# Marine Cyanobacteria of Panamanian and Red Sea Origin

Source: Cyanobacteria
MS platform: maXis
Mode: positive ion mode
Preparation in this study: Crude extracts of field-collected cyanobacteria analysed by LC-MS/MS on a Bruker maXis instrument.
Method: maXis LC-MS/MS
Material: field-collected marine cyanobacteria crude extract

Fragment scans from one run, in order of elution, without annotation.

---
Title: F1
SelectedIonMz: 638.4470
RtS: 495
masses: [638.4442, 595.4173, 554.2328, 479.4070, 437.3409, 380.3229, 329.7208, 329.2144, 203.1584, 181.0517]
heights: [69.1, 51.7, 44.3, 100.0, 54.3, 48.3, 98.0, 56.4, 48.3, 67.8]

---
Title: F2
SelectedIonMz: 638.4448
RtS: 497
masses: [638.4484, 595.4117, 480.4203, 479.4028, 479.3477, 380.3116, 329.7136, 329.2149, 245.0318, 181.0468]
heights: [34.9, 44.0, 46.3, 87.2, 28.9, 37.2, 52.7, 100.0, 29.8, 49.1]

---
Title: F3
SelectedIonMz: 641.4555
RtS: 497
masses: [641.4592, 639.4418, 638.4559, 595.4160, 480.4156, 479.4066, 380.3177, 334.9817, 257.1930, 241.1991]
heights: [100.0, 18.4, 2.3, 4.5, 2.9, 11.0, 2.1, 1.8, 3.1, 1.9]

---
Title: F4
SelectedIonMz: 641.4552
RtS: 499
masses: [641.4613, 639.4448, 638.4572, 596.4232, 595.4161, 481.4276, 480.4102, 479.4030, 477.3853, 248.1908]
heights: [100.0, 29.2, 2.6, 5.4, 6.2, 2.2, 3.5, 4.2, 2.6, 4.5]

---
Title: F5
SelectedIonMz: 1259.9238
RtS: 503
masses: [947.6650, 643.4734, 642.4637, 641.4605, 640.4489, 639.4477, 638.9600, 492.1429, 329.2229]
heights: [4.8, 9.3, 55.3, 100.0, 4.8, 12.7, 5.3, 6.2, 4.4]

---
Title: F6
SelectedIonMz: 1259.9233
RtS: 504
masses: [644.4629, 643.4651, 642.4599, 642.3558, 641.4579, 640.4431, 640.2648, 639.4455, 484.3379, 193.1810]
heights: [5.4, 11.5, 40.3, 5.3, 100.0, 5.8, 6.4, 13.1, 5.2, 5.5]

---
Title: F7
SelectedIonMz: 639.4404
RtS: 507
masses: [639.4439, 637.4443, 598.4324, 597.4180, 596.4212, 595.4175, 478.3996, 477.3914, 247.1895, 138.0655]
heights: [100.0, 5.0, 4.3, 4.4, 10.8, 18.8, 4.4, 23.1, 4.9, 4.2]

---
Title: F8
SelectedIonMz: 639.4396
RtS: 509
masses: [639.4427, 596.4178, 595.4197, 505.1766, 480.2114, 478.3930, 477.3940, 433.3639, 328.2085, 121.1036]
heights: [100.0, 9.6, 23.6, 3.1, 2.6, 4.9, 8.0, 3.6, 3.3, 2.9]

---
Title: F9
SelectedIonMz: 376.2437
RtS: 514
masses: [376.2465, 374.2492, 345.0912, 343.0895, 342.0735, 329.2157, 326.3351, 317.2289, 264.1274, 119.0866]
heights: [100.0, 13.2, 6.9, 6.2, 6.0, 5.9, 7.2, 4.5, 6.0, 4.7]

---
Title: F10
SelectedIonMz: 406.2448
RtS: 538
masses: [406.2465, 397.2411, 395.6786, 370.2711, 369.2603, 337.2416, 319.2274, 295.2266, 246.2226, 231.2097]
heights: [100.0, 33.1, 33.1, 62.2, 95.9, 34.9, 32.0, 34.3, 39.5, 25.0]

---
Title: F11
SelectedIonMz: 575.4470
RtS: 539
masses: [573.3473, 413.4016, 397.4027, 396.3882, 395.3879, 378.3871, 377.3727, 360.3732, 359.3661, 109.1017]
heights: [6.8, 7.9, 5.5, 34.0, 100.0, 10.0, 26.5, 5.7, 14.4, 8.9]

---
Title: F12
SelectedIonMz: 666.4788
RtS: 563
masses: [666.4794, 664.4084, 663.4891, 508.4383, 507.4385, 345.2348, 343.7374, 343.2336, 280.2070, 271.2053]
heights: [55.0, 20.1, 22.0, 32.7, 32.7, 19.0, 26.0, 100.0, 19.3, 23.9]

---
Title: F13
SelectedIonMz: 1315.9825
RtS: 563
masses: [672.4854, 671.4888, 670.4927, 669.4896, 668.4861, 667.4688, 666.4655, 173.1412]
heights: [3.6, 10.3, 84.8, 100.0, 7.3, 12.6, 3.8, 5.3]

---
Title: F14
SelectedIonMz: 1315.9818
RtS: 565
masses: [1313.7562, 1312.9449, 672.5229, 671.5012, 670.5774, 670.4943, 669.4914, 668.4665, 667.4827, 421.4026]
heights: [7.6, 4.0, 4.2, 19.5, 4.5, 41.2, 100.0, 5.0, 23.2, 5.8]

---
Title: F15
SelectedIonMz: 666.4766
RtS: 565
masses: [663.4849, 663.4124, 624.4424, 623.4481, 507.4302, 385.7486, 345.2375, 343.7318, 343.2325, 342.2236]
heights: [40.8, 29.6, 45.0, 100.0, 46.9, 26.9, 35.0, 38.8, 72.3, 31.2]

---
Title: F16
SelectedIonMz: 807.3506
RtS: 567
masses: [807.3562, 481.3083, 472.2003, 471.1982, 360.1500, 359.1474, 248.0953, 247.0932, 184.0703, 135.0418]
heights: [88.7, 10.7, 12.7, 19.3, 22.8, 84.5, 12.7, 100.0, 10.3, 27.6]

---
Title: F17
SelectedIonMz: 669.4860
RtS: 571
masses: [669.4902, 667.4769, 624.4559, 623.4493, 507.4397, 505.4209, 346.2499, 345.2410, 343.2298, 262.2076]
heights: [100.0, 62.0, 10.0, 15.0, 7.0, 3.5, 2.8, 8.2, 3.9, 5.0]

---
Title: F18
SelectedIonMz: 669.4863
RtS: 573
masses: [669.4912, 667.4730, 667.3979, 625.4440, 624.4456, 623.4481, 508.4438, 507.4397, 356.7121, 345.2383]
heights: [100.0, 95.1, 4.4, 6.5, 12.9, 21.0, 4.4, 12.2, 4.5, 12.2]

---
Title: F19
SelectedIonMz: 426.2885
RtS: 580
masses: [426.2908, 424.2692, 423.7662, 423.2605, 389.3701, 370.3193, 285.2581, 281.1616, 187.1501]
heights: [100.0, 35.7, 22.4, 36.2, 30.1, 19.4, 25.5, 24.5, 47.4]

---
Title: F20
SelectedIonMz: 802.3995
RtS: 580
masses: [802.4028, 800.6146, 583.2474, 521.2338, 471.1968, 359.1457, 247.0945, 225.1134, 195.9689, 135.0423]
heights: [31.9, 13.2, 13.2, 12.8, 25.1, 36.1, 100.0, 12.8, 14.1, 37.1]

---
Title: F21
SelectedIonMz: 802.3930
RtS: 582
masses: [471.2118, 464.1605, 423.2543, 361.1658, 360.1556, 359.1477, 247.0952, 225.1110, 135.0432, 113.0598]
heights: [17.0, 14.5, 14.1, 13.4, 15.2, 49.8, 100.0, 15.8, 47.3, 13.6]

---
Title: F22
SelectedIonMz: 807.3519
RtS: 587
masses: [807.3563, 583.2493, 472.2006, 471.1982, 360.1507, 359.1469, 248.0968, 247.0948, 136.0461, 135.0411]
heights: [96.1, 3.7, 5.4, 16.9, 10.1, 64.5, 13.7, 100.0, 3.7, 38.5]

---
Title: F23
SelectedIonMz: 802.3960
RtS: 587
masses: [802.4044, 472.1951, 471.1966, 359.1460, 248.0969, 247.0933, 225.1123, 207.0974, 135.0407, 113.0591]
heights: [13.6, 5.9, 16.3, 69.7, 6.8, 100.0, 18.5, 5.9, 28.1, 26.6]

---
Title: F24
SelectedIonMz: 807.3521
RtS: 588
masses: [807.3544, 583.2455, 472.2033, 471.1967, 360.1486, 359.1463, 248.0964, 247.0941, 135.0411]
heights: [99.2, 4.7, 6.1, 19.7, 10.7, 73.7, 9.6, 100.0, 38.5]

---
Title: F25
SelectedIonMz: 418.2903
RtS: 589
masses: [416.2694, 227.1319, 187.0998, 171.0734, 153.0575, 135.0470]
heights: [31.8, 100.0, 40.9, 43.9, 43.2, 34.1]

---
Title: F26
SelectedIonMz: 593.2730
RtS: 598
masses: [593.2748, 591.3657, 590.3663, 534.2573, 533.2530, 505.2252, 492.2484, 460.2116, 456.7511, 133.0637]
heights: [100.0, 16.1, 6.5, 9.0, 15.4, 13.3, 7.7, 6.4, 6.8, 6.4]

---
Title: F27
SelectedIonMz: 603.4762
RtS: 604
masses: [441.4335, 426.4473, 425.4373, 424.4213, 423.4187, 405.4075, 387.3917, 347.2570, 311.2914, 149.1337]
heights: [15.5, 6.9, 13.1, 36.7, 100.0, 16.0, 8.2, 7.7, 8.5, 8.3]

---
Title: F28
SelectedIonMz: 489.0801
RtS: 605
masses: [489.0830, 487.3589, 417.0259, 246.0846, 205.0861, 174.9501, 172.9595, 150.0249, 149.0225, 121.0284]
heights: [22.5, 8.4, 16.1, 5.6, 12.2, 11.5, 8.4, 20.4, 100.0, 7.3]

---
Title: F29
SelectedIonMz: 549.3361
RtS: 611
masses: [549.3389, 547.3681, 546.3707, 489.3276, 437.2213, 378.2325, 377.1970, 335.2036, 225.0763, 218.1546]
heights: [100.0, 15.6, 8.1, 11.1, 9.0, 8.3, 6.7, 6.5, 10.5, 6.8]

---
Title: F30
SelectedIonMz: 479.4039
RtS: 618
masses: [479.4062, 477.3802, 477.3315, 463.3508]
heights: [100.0, 11.6, 5.8, 10.0]

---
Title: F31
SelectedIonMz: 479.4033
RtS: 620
masses: [479.4081, 477.3875, 477.3082, 283.2619, 268.2691, 248.2567, 237.1068]
heights: [100.0, 19.0, 3.6, 4.9, 4.6, 3.0, 3.1]

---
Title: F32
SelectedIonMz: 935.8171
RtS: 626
masses: [933.5645, 481.4218, 480.4103, 479.4063, 478.3922, 477.3924]
heights: [3.5, 5.6, 26.2, 100.0, 7.7, 34.4]

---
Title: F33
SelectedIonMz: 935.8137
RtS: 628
masses: [932.5490, 498.1790, 481.4242, 480.4051, 479.4081, 478.3888, 477.3898, 472.2811, 261.0090, 195.0792]
heights: [10.2, 8.0, 7.4, 40.7, 100.0, 11.2, 57.7, 7.9, 7.9, 8.0]

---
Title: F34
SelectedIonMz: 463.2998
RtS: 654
masses: [463.3016, 448.1844, 445.3655, 427.3562, 409.3524, 399.3560, 381.3496, 241.1864, 159.1121, 135.1180]
heights: [100.0, 4.5, 5.2, 12.8, 4.7, 7.9, 5.8, 4.7, 4.8, 4.7]

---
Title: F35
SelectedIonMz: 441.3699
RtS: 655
masses: [441.3711, 288.2369, 255.1231, 222.1532, 221.1513, 181.0499, 175.1474, 141.0533, 119.0837, 109.0628]
heights: [100.0, 14.1, 17.9, 10.2, 47.4, 26.7, 37.9, 15.8, 10.9, 11.3]

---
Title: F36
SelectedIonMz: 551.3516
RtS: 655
masses: [551.3542, 549.4101, 549.3390, 439.2324, 379.2036, 377.1895, 225.0743, 189.0560, 185.0788, 167.0672]
heights: [76.6, 12.1, 100.0, 7.8, 8.2, 8.0, 8.3, 9.8, 20.5, 9.0]

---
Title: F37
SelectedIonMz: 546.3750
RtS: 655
masses: [546.3776, 544.3592, 435.2466, 227.0859, 225.0748, 208.0689, 176.1293, 167.0692, 107.0858, 95.0848]
heights: [100.0, 40.0, 25.8, 17.0, 27.1, 15.7, 15.2, 21.0, 23.0, 15.2]

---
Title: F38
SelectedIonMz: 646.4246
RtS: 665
masses: [646.4313, 644.4113, 586.4036, 422.1746, 320.1449, 302.1465, 246.1535, 234.1460, 211.0943, 207.1363]
heights: [78.0, 100.0, 10.4, 12.4, 14.0, 9.3, 9.4, 23.0, 9.6, 10.0]

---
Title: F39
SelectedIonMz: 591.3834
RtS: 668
masses: [591.3849, 589.4247, 589.3806, 588.4073, 480.2687, 479.2662, 403.3368, 349.1212, 298.2356, 209.0856]
heights: [100.0, 8.2, 12.4, 8.0, 7.3, 25.1, 4.8, 4.3, 5.6, 6.5]

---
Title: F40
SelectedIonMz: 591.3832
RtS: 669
masses: [591.3865, 589.3837, 588.4028, 480.2558, 479.2643, 405.1816, 381.3623, 367.1372, 187.0712]
heights: [100.0, 4.9, 2.8, 4.3, 8.3, 5.4, 4.2, 5.3, 2.8]

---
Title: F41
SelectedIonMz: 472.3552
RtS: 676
masses: [470.3250, 395.3012, 284.1909, 283.1928, 172.0672, 171.0648, 154.0572, 153.0556, 135.0446, 125.0612]
heights: [9.8, 12.9, 8.8, 15.7, 16.4, 100.0, 10.8, 72.7, 12.6, 27.1]

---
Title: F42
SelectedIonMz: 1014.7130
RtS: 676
masses: [564.3635, 563.3566, 562.3975, 561.3956, 560.3913, 559.3815, 558.3761, 498.3786, 478.3218, 477.3183]
heights: [7.0, 18.1, 10.7, 44.9, 100.0, 10.7, 20.3, 3.9, 9.3, 17.4]

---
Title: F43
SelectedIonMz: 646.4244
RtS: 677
masses: [646.4294, 644.4220, 587.4129, 586.4033, 474.2793, 414.2616, 280.1525, 278.1373, 262.1427, 235.1433]
heights: [100.0, 13.9, 13.5, 12.4, 15.4, 9.0, 11.8, 10.9, 11.3, 9.2]

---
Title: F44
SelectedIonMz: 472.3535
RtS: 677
masses: [396.3122, 284.1951, 283.1953, 172.0716, 171.0660, 154.0599, 153.0543, 135.0447, 126.0651, 125.0579]
heights: [9.2, 11.4, 19.6, 17.3, 100.0, 12.7, 72.9, 16.5, 12.1, 36.3]

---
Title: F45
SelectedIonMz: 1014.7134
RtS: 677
masses: [564.3538, 563.3948, 563.3515, 562.3984, 561.3967, 560.3915, 559.3847, 558.3788, 478.3252, 477.3177]
heights: [4.1, 3.2, 10.2, 7.3, 31.4, 100.0, 5.4, 13.3, 6.6, 18.3]

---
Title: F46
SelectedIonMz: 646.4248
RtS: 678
masses: [646.4291, 644.4143, 587.4103, 534.3104, 474.2766, 414.2657, 298.1654, 280.1586, 262.1463, 217.1430]
heights: [100.0, 21.4, 10.7, 11.5, 14.3, 11.1, 16.1, 15.7, 16.3, 14.5]

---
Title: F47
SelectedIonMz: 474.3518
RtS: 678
masses: [474.3573, 365.1967, 305.1744, 283.1881, 171.0644, 154.0540, 153.0546, 135.0747, 135.0446, 125.0594]
heights: [100.0, 19.6, 15.2, 9.0, 41.4, 15.1, 74.1, 9.5, 12.4, 25.3]

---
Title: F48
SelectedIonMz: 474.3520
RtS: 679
masses: [474.3571, 472.3352, 365.1928, 362.2323, 305.1316, 283.1944, 171.0659, 153.0538, 135.0477, 83.9361]
heights: [100.0, 4.3, 6.4, 10.0, 3.4, 5.6, 9.8, 11.1, 4.3, 4.4]

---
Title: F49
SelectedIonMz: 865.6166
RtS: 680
masses: [865.6208, 863.5638, 479.3432, 478.3223, 477.3200, 476.3606, 475.3595, 474.3560, 413.2676, 362.2272]
heights: [28.1, 8.9, 15.5, 31.6, 100.0, 8.7, 26.6, 69.5, 17.0, 10.1]

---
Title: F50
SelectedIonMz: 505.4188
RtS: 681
masses: [505.4238, 503.4594, 476.4156, 392.2848]
heights: [100.0, 3.8, 3.4, 4.7]

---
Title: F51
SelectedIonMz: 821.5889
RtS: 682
masses: [821.5941, 819.5416, 818.6521, 749.5494, 485.9720, 430.2395, 429.2320, 413.2606, 401.2287, 333.2115]
heights: [100.0, 9.5, 8.1, 8.0, 7.3, 11.2, 13.8, 9.2, 7.1, 8.1]

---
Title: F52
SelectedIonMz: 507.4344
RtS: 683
masses: [507.4389, 505.4218, 463.7923, 413.2657, 298.0818, 149.1315]
heights: [100.0, 23.0, 3.6, 3.0, 3.6, 3.9]

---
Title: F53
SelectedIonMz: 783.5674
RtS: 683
masses: [415.2716, 414.2703, 413.2661, 394.2983, 393.2965, 392.2852, 391.2816, 301.1410]
heights: [4.0, 36.1, 100.0, 16.4, 68.6, 12.9, 46.5, 13.2]

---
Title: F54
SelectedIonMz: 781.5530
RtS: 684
masses: [777.5658, 414.2684, 413.2659, 394.2991, 393.2969, 392.2853, 391.2816, 302.1433, 301.1410, 279.1594]
heights: [4.4, 20.9, 100.0, 5.1, 29.4, 23.7, 89.3, 4.9, 15.7, 5.0]

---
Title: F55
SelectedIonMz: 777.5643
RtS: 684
masses: [777.5663, 414.2709, 413.2669, 392.2845, 391.2813, 301.1414, 279.1570, 189.0157]
heights: [18.1, 13.8, 100.0, 15.6, 80.7, 8.4, 4.5, 3.0]

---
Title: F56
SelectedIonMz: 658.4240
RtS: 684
masses: [658.4278, 599.4117, 598.4136, 486.2829, 426.2568, 310.1678, 293.1596, 292.1537, 274.1411, 246.1450]
heights: [100.0, 7.6, 8.2, 14.6, 9.3, 6.7, 8.8, 9.5, 25.9, 15.5]

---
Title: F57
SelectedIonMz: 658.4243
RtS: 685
masses: [658.4275, 599.4030, 598.4078, 546.3101, 486.2807, 374.1548, 292.1524, 274.1410, 246.1482, 201.1279]
heights: [100.0, 6.2, 12.4, 6.6, 14.6, 7.0, 22.0, 15.3, 14.1, 6.1]

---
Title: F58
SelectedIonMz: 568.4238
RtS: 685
masses: [568.4255, 476.3664, 266.1370, 265.1960, 196.1245, 185.1270, 157.1013, 145.1001, 133.1018, 119.0854]
heights: [100.0, 18.0, 29.5, 18.0, 23.6, 16.3, 18.8, 20.4, 26.2, 16.2]

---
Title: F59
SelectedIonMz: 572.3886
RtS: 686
masses: [572.3913, 512.3687, 460.2680, 401.2474, 400.2454, 348.1432, 248.1271, 230.1178, 220.1310, 202.1229]
heights: [100.0, 6.5, 9.1, 6.3, 9.3, 6.8, 10.4, 7.3, 7.1, 7.4]

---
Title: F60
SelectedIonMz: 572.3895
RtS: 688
masses: [572.3928, 512.3760, 460.2660, 400.2452, 348.1437, 288.1191, 266.1392, 248.1279, 220.1319, 202.1230]
heights: [100.0, 3.8, 5.9, 7.8, 3.9, 4.2, 4.1, 10.0, 4.5, 10.2]

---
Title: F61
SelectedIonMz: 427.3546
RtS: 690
masses: [427.3563, 425.3701, 407.3562, 233.2079, 213.1808, 183.1141, 176.1560, 175.1087, 159.1156, 128.1119]
heights: [100.0, 10.1, 7.0, 5.7, 5.7, 5.1, 6.1, 6.2, 5.2, 6.6]

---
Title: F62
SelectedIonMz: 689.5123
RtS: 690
masses: [689.5180, 687.5479, 687.4733, 686.4381, 685.5656, 462.2086, 353.2908, 275.1599, 267.1138, 123.0860]
heights: [100.0, 6.0, 8.6, 6.4, 5.9, 6.1, 6.4, 7.5, 6.1, 5.8]

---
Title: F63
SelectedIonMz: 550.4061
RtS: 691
masses: [378.2590, 267.1376, 266.1386, 249.1290, 248.1279, 225.1213, 220.1339, 202.1209, 179.1169, 147.1146]
heights: [28.2, 25.4, 72.5, 14.9, 100.0, 12.4, 23.8, 28.5, 12.9, 22.6]

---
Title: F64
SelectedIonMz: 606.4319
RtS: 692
masses: [606.4349, 364.1756, 336.1769, 322.1673, 277.1587, 276.1585, 258.1459, 235.1354, 217.1233, 189.1240]
heights: [100.0, 14.8, 20.6, 24.0, 17.5, 34.4, 26.5, 13.0, 25.8, 20.7]

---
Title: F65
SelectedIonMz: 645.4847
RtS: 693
masses: [645.4902, 643.4393, 642.4455, 538.3351, 321.3319, 312.3234, 263.1310, 211.0937, 207.1295, 179.0665]
heights: [100.0, 12.5, 12.3, 6.1, 6.2, 9.8, 8.2, 6.9, 7.1, 8.6]

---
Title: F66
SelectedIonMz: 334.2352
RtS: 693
masses: [332.3289, 321.3155, 303.3043, 268.2607, 254.2495, 205.1963, 191.1741, 125.0974, 114.0888, 109.1022]
heights: [47.9, 100.0, 44.7, 22.7, 30.3, 23.3, 21.4, 23.6, 27.8, 27.8]

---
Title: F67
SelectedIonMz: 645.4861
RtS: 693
masses: [645.4916, 643.4386, 643.2892, 478.3195, 474.2848, 437.3328, 281.1339, 211.0929, 203.1218, 137.1302]
heights: [100.0, 19.5, 9.2, 7.3, 7.1, 10.1, 7.7, 10.0, 7.2, 10.8]

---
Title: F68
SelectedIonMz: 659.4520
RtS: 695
masses: [659.4562, 599.4365, 547.3302, 503.3420, 466.3530, 333.1470, 274.1439, 273.1251, 247.1339, 113.0968]
heights: [100.0, 11.0, 15.5, 9.8, 11.5, 13.8, 18.7, 11.7, 12.0, 9.7]

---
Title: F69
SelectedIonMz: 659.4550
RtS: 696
masses: [659.4561, 657.5025, 599.4375, 547.3312, 417.2800, 334.1267, 333.1507, 274.1507, 251.1470, 223.1443]
heights: [100.0, 8.1, 14.6, 18.1, 9.8, 9.7, 7.8, 8.8, 8.7, 20.2]

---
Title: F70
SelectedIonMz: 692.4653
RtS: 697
masses: [692.4704, 690.5215, 689.4983, 688.4927, 632.4417, 581.3701, 450.2773, 313.2164, 228.0871, 182.0808]
heights: [100.0, 13.1, 12.6, 14.5, 8.9, 8.4, 14.1, 9.2, 13.1, 13.6]

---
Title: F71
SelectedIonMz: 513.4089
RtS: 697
masses: [513.4111, 511.3615, 413.2730, 329.2115, 143.0245, 109.0994]
heights: [100.0, 5.2, 7.5, 3.1, 4.7, 4.8]

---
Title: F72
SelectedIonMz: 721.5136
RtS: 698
masses: [721.5205, 719.4857, 719.4615, 718.5219, 717.5945, 703.4704, 663.4908, 411.3552, 283.1182, 277.1546]
heights: [100.0, 16.0, 14.8, 8.5, 8.9, 8.6, 14.6, 8.5, 9.3, 9.4]

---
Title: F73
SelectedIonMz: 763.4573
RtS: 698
masses: [763.4575, 761.5021, 760.5951, 760.4999, 643.4150, 323.1129, 283.1172, 203.1417, 191.1054, 173.1363]
heights: [100.0, 33.7, 17.0, 22.2, 20.5, 17.6, 33.3, 17.2, 21.7, 21.9]

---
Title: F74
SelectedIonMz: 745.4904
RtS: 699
masses: [745.4960, 743.6083, 743.4814, 686.4745, 685.4753, 663.4929, 551.3640, 491.3520, 379.2310, 318.1762]
heights: [100.0, 9.1, 9.9, 14.8, 17.5, 13.0, 14.8, 10.0, 11.6, 12.5]

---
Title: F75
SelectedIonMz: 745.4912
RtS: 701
masses: [745.4981, 743.3779, 687.4676, 686.4900, 685.4794, 603.4651, 551.3690, 513.3209, 407.2891, 295.1751]
heights: [100.0, 15.4, 11.4, 14.2, 33.8, 10.1, 10.9, 10.3, 10.6, 11.5]

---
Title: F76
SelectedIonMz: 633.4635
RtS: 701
masses: [633.4716, 631.4321, 593.2695, 577.4553, 465.3251, 443.3312, 423.2951, 269.1522, 223.1408, 155.0743]
heights: [100.0, 10.4, 7.5, 18.3, 10.2, 9.3, 10.2, 10.3, 12.4, 8.1]

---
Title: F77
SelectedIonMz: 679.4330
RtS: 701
masses: [679.4377, 677.4958, 677.4255, 618.4080, 617.4044, 505.2785, 279.0831, 261.0742, 235.0951, 233.0768]
heights: [52.0, 100.0, 72.5, 12.8, 14.4, 9.1, 20.8, 15.8, 8.9, 15.1]

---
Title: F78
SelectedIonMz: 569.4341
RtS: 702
masses: [569.4376, 441.3194, 227.1246, 195.1114, 193.0495, 191.1398, 185.0357, 157.1019, 145.0981, 131.0815]
heights: [100.0, 4.6, 5.4, 5.0, 8.0, 5.8, 4.4, 8.7, 5.7, 6.2]

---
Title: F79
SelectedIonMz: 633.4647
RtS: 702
masses: [633.4706, 631.4359, 615.4734, 594.2726, 577.4554, 423.3539, 363.6837, 335.2621, 269.1494, 241.1745]
heights: [100.0, 8.0, 5.9, 5.9, 18.4, 7.2, 5.7, 5.3, 7.0, 5.4]

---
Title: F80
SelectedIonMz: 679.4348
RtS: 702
masses: [679.4344, 677.4908, 677.4224, 618.4060, 617.4030, 279.0817, 269.1558, 239.0911, 207.1106, 187.0776]
heights: [45.3, 100.0, 67.2, 13.8, 16.5, 11.1, 8.8, 12.6, 8.6, 8.5]

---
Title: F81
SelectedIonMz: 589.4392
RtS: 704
masses: [589.4402, 587.4579, 587.3832, 479.2570, 417.2407, 211.0603, 181.0438, 179.1182, 147.0500, 137.0615]
heights: [100.0, 9.2, 7.2, 7.9, 7.0, 10.8, 8.6, 7.3, 7.2, 7.2]

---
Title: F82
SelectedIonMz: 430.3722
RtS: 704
masses: [430.3736, 427.3665, 411.3600, 393.3543, 189.1242, 175.1097, 173.1283, 163.1492, 159.1159, 157.1003]
heights: [100.0, 26.7, 13.6, 21.5, 14.0, 13.4, 14.7, 19.3, 13.1, 14.9]

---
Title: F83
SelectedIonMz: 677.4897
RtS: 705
masses: [677.4963, 675.4604, 674.4659, 617.3981, 240.0932, 239.0865, 233.0796, 215.0660, 207.1030, 193.0849]
heights: [100.0, 6.5, 6.0, 10.9, 5.4, 9.2, 5.8, 5.6, 5.5, 8.8]

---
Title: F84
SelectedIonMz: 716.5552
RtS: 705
masses: [714.4882, 713.6481, 713.5966, 713.4701, 517.2690, 507.4552, 506.4562, 437.2012, 273.6972, 146.1182]
heights: [100.0, 81.1, 50.0, 95.9, 64.8, 54.9, 62.3, 50.0, 50.8, 62.3]

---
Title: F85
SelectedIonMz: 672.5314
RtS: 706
masses: [672.5380, 670.5193, 611.4839, 569.4428, 530.3811, 279.0798, 233.0913, 171.0672, 133.0847, 107.0812]
heights: [100.0, 36.5, 34.1, 45.2, 51.0, 33.6, 39.9, 36.1, 34.1, 29.8]

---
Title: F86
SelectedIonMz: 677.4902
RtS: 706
masses: [677.4949, 675.5428, 675.4576, 674.4542, 617.4046, 505.2865, 279.0888, 239.0911, 237.1078, 221.0793]
heights: [100.0, 4.6, 9.0, 5.6, 5.4, 6.2, 4.2, 6.8, 5.2, 6.2]

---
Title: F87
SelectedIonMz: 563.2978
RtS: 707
masses: [563.3005, 561.4552, 561.3925, 561.2747, 535.3073, 535.2752, 447.2155, 435.2487, 367.3917, 163.0603]
heights: [100.0, 13.0, 10.7, 9.1, 15.8, 13.2, 9.1, 9.7, 9.9, 12.2]

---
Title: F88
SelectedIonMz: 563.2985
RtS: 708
masses: [563.3007, 561.5204, 561.4023, 536.2762, 535.2723, 534.2652, 461.2214, 447.2176, 433.2019, 186.1533]
heights: [100.0, 8.6, 19.7, 9.6, 22.6, 10.0, 9.4, 16.8, 8.7, 8.5]

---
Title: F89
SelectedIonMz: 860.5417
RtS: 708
masses: [860.5472, 858.5359, 800.5296, 798.5074, 421.2156, 360.1813, 332.1863, 329.2268, 314.1692, 233.1709]
heights: [100.0, 17.9, 12.7, 9.8, 9.7, 22.5, 9.1, 9.5, 16.8, 11.6]

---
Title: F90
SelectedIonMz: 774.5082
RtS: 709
masses: [774.5123, 772.6092, 772.4960, 714.4882, 662.3947, 602.3766, 500.4060, 351.1960, 295.1174, 277.1037]
heights: [100.0, 33.7, 19.7, 18.0, 13.4, 12.2, 12.3, 11.9, 18.0, 25.7]

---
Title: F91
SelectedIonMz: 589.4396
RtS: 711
masses: [589.4433, 587.4243, 479.2613, 421.2567, 399.2749, 214.0783, 213.0769, 199.1003, 177.0536, 167.0707]
heights: [100.0, 5.3, 7.4, 4.0, 5.4, 3.2, 9.2, 5.2, 3.7, 4.3]

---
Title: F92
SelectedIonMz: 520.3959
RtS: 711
masses: [520.3989, 518.3831, 409.2798, 408.2850, 296.1496, 250.1412, 232.1324, 208.1288, 191.1080, 190.1197]
heights: [100.0, 8.0, 7.9, 9.2, 8.5, 27.6, 9.1, 9.9, 28.6, 14.3]

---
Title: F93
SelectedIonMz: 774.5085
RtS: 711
masses: [774.5120, 772.6008, 772.4981, 715.4956, 714.4843, 654.4592, 602.3724, 334.1646, 316.1532, 249.1152]
heights: [100.0, 14.9, 41.2, 10.5, 23.8, 11.0, 11.2, 18.8, 10.6, 10.5]

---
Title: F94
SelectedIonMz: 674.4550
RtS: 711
masses: [674.4606, 672.5406, 672.4281, 671.4752, 477.3174, 421.2542, 294.1325, 239.0906, 237.0768, 175.0756]
heights: [100.0, 15.0, 13.7, 13.7, 13.3, 18.7, 16.1, 16.9, 12.7, 12.0]

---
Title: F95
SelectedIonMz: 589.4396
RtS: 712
masses: [589.4438, 533.3766, 479.2674, 421.2440, 213.0750, 195.0656, 193.0510, 177.0555, 167.0710, 149.0594]
heights: [100.0, 4.2, 6.3, 3.6, 10.3, 8.3, 4.6, 4.1, 3.9, 4.8]

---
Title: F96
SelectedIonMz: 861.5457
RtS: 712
masses: [861.5527, 749.4261, 731.4167, 693.3660, 637.3060, 528.3039, 527.2992, 472.2397, 471.2370, 415.1742]
heights: [29.4, 67.9, 27.1, 66.8, 28.5, 31.2, 100.0, 32.8, 85.9, 79.2]

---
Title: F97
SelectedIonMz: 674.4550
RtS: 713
masses: [674.4601, 672.5386, 672.4560, 478.3216, 421.2507, 391.2808, 335.2177, 294.1303, 279.1586, 165.0955]
heights: [100.0, 19.1, 16.8, 13.2, 39.6, 23.5, 48.8, 20.9, 16.3, 15.4]

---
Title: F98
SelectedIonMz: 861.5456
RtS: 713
masses: [749.4277, 731.4195, 694.3673, 693.3621, 637.2991, 528.3044, 527.3017, 471.2391, 416.1808, 415.1761]
heights: [41.2, 33.5, 42.3, 57.2, 39.8, 39.0, 85.4, 100.0, 31.6, 97.9]

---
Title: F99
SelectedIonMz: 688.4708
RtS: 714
masses: [688.4751, 631.4176, 519.2958, 325.1659, 269.1015, 252.0956, 251.0920, 233.0817, 223.0955, 205.0853]
heights: [62.4, 21.2, 21.3, 19.3, 25.4, 17.1, 100.0, 27.4, 14.6, 37.2]

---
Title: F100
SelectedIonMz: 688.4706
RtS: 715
masses: [688.4739, 686.4584, 631.4173, 519.2891, 325.1642, 269.1028, 252.0963, 251.0909, 233.0794, 205.0862]
heights: [82.5, 19.8, 22.9, 20.3, 20.4, 26.3, 15.0, 100.0, 24.9, 31.5]

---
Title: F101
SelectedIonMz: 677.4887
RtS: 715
masses: [677.4949, 675.5616, 675.4668, 674.4579, 635.2908, 593.2720, 549.2900, 421.2542, 294.1324, 186.0900]
heights: [100.0, 7.2, 20.6, 33.0, 8.3, 16.7, 6.7, 8.8, 9.7, 9.5]

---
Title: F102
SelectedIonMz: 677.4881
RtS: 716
masses: [677.4979, 675.4611, 674.5425, 674.4564, 594.2761, 593.2740, 549.2765, 361.2376, 335.2234, 293.1691]
heights: [100.0, 35.2, 11.0, 40.5, 9.0, 16.1, 9.1, 9.4, 11.2, 20.3]

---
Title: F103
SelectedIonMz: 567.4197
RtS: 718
masses: [567.4239, 565.4637, 565.3943, 380.2457, 250.1068, 215.1603, 199.1505, 166.1299, 165.0959, 91.1168]
heights: [100.0, 5.9, 6.7, 5.9, 7.0, 5.5, 5.7, 5.7, 5.6, 5.4]

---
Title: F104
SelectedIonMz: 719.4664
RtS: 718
masses: [719.4688, 717.4682, 715.5784, 608.3434, 607.3386, 379.3129, 334.1455, 214.0241, 189.1747, 175.1178]
heights: [100.0, 10.6, 9.6, 10.3, 13.9, 9.8, 9.1, 8.5, 9.3, 9.1]

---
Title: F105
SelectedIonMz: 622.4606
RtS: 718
masses: [622.4630, 619.7377, 619.4234, 340.3695, 320.1068, 309.1292, 233.0837, 211.1371, 133.0966, 97.0696]
heights: [100.0, 9.2, 16.2, 6.9, 11.4, 12.6, 9.5, 10.4, 6.4, 8.3]

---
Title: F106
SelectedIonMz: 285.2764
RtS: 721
masses: [285.2770, 276.2593, 275.2578, 262.8957, 261.8931, 258.2508, 257.2477, 252.2766, 201.1901, 167.1381]
heights: [29.8, 10.2, 25.7, 7.3, 5.4, 23.2, 100.0, 7.7, 6.8, 7.3]

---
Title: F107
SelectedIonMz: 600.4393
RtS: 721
masses: [545.3824, 523.4019, 433.2558, 411.2744, 225.0756, 207.0626, 197.0814, 179.0694, 161.0577, 133.0635]
heights: [36.1, 23.5, 26.7, 55.3, 100.0, 43.8, 40.5, 51.4, 36.0, 31.6]

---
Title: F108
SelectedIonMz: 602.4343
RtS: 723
masses: [602.4403, 545.3816, 433.2561, 411.2734, 299.1472, 225.0762, 207.0654, 189.0549, 179.0712, 161.0594]
heights: [36.2, 38.6, 40.0, 14.9, 15.6, 100.0, 34.8, 17.0, 36.6, 38.6]

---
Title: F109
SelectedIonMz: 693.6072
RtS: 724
masses: [693.6119, 691.5053, 691.4430, 690.4891, 632.4493, 380.3167, 352.2872, 251.0928, 233.0786, 205.0869]
heights: [41.4, 24.0, 100.0, 13.2, 15.5, 17.6, 13.6, 51.2, 20.2, 20.5]

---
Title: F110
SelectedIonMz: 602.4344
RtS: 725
masses: [602.4396, 600.4257, 545.3823, 493.2765, 433.2560, 225.0760, 207.0656, 189.0546, 179.0712, 161.0584]
heights: [46.7, 10.4, 30.8, 16.1, 26.8, 100.0, 35.5, 14.8, 29.1, 18.3]

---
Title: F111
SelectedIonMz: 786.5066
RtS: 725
masses: [786.5118, 727.5195, 727.4772, 726.4936, 666.4647, 347.1701, 346.1642, 318.1709, 300.1617, 254.1496]
heights: [100.0, 15.5, 10.3, 18.8, 9.8, 10.6, 16.2, 11.1, 14.1, 11.9]

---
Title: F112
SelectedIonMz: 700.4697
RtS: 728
masses: [700.4738, 640.4531, 528.3286, 416.2004, 321.1527, 320.1489, 274.1521, 261.1115, 256.1331, 246.1526]
heights: [100.0, 22.0, 22.8, 9.1, 9.0, 18.0, 17.1, 11.3, 9.9, 13.1]

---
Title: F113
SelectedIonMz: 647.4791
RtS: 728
masses: [647.4869, 645.4688, 644.4868, 611.3959, 404.1388, 395.3251, 257.1554, 225.1427, 108.0901]
heights: [100.0, 17.4, 17.9, 8.7, 8.7, 5.2, 5.2, 8.4, 8.2]

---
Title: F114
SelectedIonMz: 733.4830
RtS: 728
masses: [733.4869, 731.5206, 731.3616, 730.5145, 673.4667, 621.3651, 561.3391, 449.2178, 337.2466, 105.0739]
heights: [100.0, 11.0, 10.6, 17.7, 24.6, 12.7, 17.5, 13.9, 10.3, 11.8]

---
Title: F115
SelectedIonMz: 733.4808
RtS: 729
masses: [733.4855, 731.5346, 731.4997, 730.5286, 673.4606, 621.3617, 562.3441, 561.3380, 449.2121, 279.0881]
heights: [100.0, 23.6, 16.6, 25.5, 23.3, 15.3, 10.6, 32.0, 16.6, 12.9]

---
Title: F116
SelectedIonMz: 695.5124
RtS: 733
masses: [693.6191, 653.3154, 640.4529, 588.3494, 528.3292, 394.2202, 320.1488, 302.1398, 274.1429, 256.1330]
heights: [58.0, 37.4, 83.2, 39.0, 66.2, 48.7, 100.0, 56.7, 51.3, 58.3]

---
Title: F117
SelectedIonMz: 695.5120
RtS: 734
masses: [693.6090, 692.5234, 640.4536, 588.3497, 528.3272, 506.3445, 320.1499, 302.1365, 274.1469, 256.1348]
heights: [70.2, 28.1, 72.4, 41.3, 58.7, 28.2, 100.0, 30.6, 41.5, 49.9]

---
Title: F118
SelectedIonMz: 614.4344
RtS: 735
masses: [614.4376, 612.5093, 503.3171, 502.3165, 424.3659, 423.3623, 391.1833, 390.1881, 373.2506, 256.1322]
heights: [100.0, 7.4, 10.3, 19.4, 6.1, 7.2, 6.3, 9.9, 6.1, 8.9]
